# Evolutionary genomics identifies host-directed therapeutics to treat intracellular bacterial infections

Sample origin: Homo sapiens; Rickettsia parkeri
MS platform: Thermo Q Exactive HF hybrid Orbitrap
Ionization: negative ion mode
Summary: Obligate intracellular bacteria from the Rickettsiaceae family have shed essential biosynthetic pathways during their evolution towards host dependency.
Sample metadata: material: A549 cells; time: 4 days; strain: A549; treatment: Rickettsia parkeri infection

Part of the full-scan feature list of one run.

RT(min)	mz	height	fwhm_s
4.53	677.4776	3.1e5	3
4.53	712.2947	2.1e5	2
4.54	505.3974	2.1e5	5
4.55	301.7881	8.4e5	3
4.55	619.4346	5.4e5	6
4.55	1522.0570	5.4e5	3
4.55	446.3765	4.2e5	3
4.55	1573.0774	2.7e5	3
4.55	658.4009	2.3e5	4
4.56	534.3026	8.4e5	4
4.56	1551.0809	2.8e5	4
4.56	873.4610	2.4e5	4
4.56	941.5386	2.3e5	4
4.57	1548.0729	1.3e6	4
4.57	301.7976	4.0e5	6
4.57	377.3425	2.8e5	4
4.58	507.4779	5.9e5	3
4.58	855.5385	2.6e5	5
4.58	899.5585	3.0e5	7
4.58	775.5835	2.1e5	4
4.59	1477.0466	7.7e5	4
4.59	1452.0295	4.1e5	5
4.59	639.5209	2.4e5	14
4.59	831.5224	2.2e5	4
4.60	689.4966	4.9e5	6
4.60	367.3579	4.0e5	6
4.60	793.5243	3.4e5	8
4.60	267.2329	1.9e5	3
4.61	1466.0442	7.4e5	3
4.61	674.5137	6.1e5	4
4.61	415.3580	4.3e5	4
4.61	1515.0851	3.9e5	3
4.61	796.5148	3.4e5	3
4.61	287.9941	2.7e5	6
4.61	509.3518	2.5e5	2
4.61	499.3794	2.2e5	3
4.62	679.4926	7.1e5	4
4.62	1179.7374	3.8e5	3
4.62	280.2361	2.5e5	5
4.62	967.5563	2.3e5	4
4.62	897.5512	1.5e6	7
4.62	721.5510	7.6e5	3
4.62	739.5414	6.7e5	3
4.62	830.5182	3.3e5	9
4.62	768.5200	2.8e5	2
4.62	561.4202	1.8e5	3
4.63	695.4662	2.5e5	4
4.63	297.1529	2.2e5	8
4.63	640.2368	2.0e5	2
4.64	735.5669	1.2e6	3
4.64	646.4540	7.8e5	8
4.64	654.2521	4.0e5	3
4.64	819.5414	1.0e6	4
4.64	873.5655	6.6e5	4
4.64	731.4880	3.5e5	13
4.65	760.5713	1.6e6	5
4.65	700.5293	3.8e5	4
4.65	941.5383	3.2e5	4
4.66	802.5600	6.7e5	5
4.66	417.3373	4.2e5	3
4.66	705.5086	2.9e5	3
4.66	267.2328	2.6e5	3
4.66	418.3409	2.5e5	2
4.67	625.5053	2.4e5	10
4.67	505.3971	2.0e5	2
4.67	1479.0457	5.0e5	2
4.67	1519.0770	3.1e5	3
4.67	859.9764	2.7e5	3
4.67	859.0744	2.5e5	3
4.67	418.3257	2.3e5	7
4.68	1563.0463	9.0e5	5
4.68	688.4920	8.6e5	5
4.68	1492.0597	6.6e5	4
4.68	256.0829	2.3e5	2
4.69	746.5186	1.2e6	4
4.69	301.7940	1.1e6	4
4.69	854.2911	5.5e5	8
4.69	569.4536	2.9e5	3
4.69	404.2837	1.8e5	3
4.70	464.3302	1.6e6	55
4.70	1589.0629	8.8e5	5
4.70	761.5339	5.7e5	6
4.70	761.4970	3.2e5	3
4.70	552.4637	5.9e5	3
4.70	681.5680	2.7e5	3
4.70	233.1545	2.2e5	7
4.71	566.4795	5.5e5	4
4.71	885.0667	3.3e5	2
4.71	887.5059	3.1e5	5
4.72	301.7858	6.5e5	4
4.72	730.5509	4.7e5	4
4.72	744.5193	2.6e5	8
4.73	671.4668	1.3e6	10
4.73	760.4917	6.2e5	3
4.73	661.4654	5.4e5	5
4.73	967.5546	4.5e5	10
4.73	1574.1005	2.9e5	2
4.73	221.8906	2.3e5	4
4.73	311.2956	2.3e5	4
4.73	287.9942	2.3e5	4
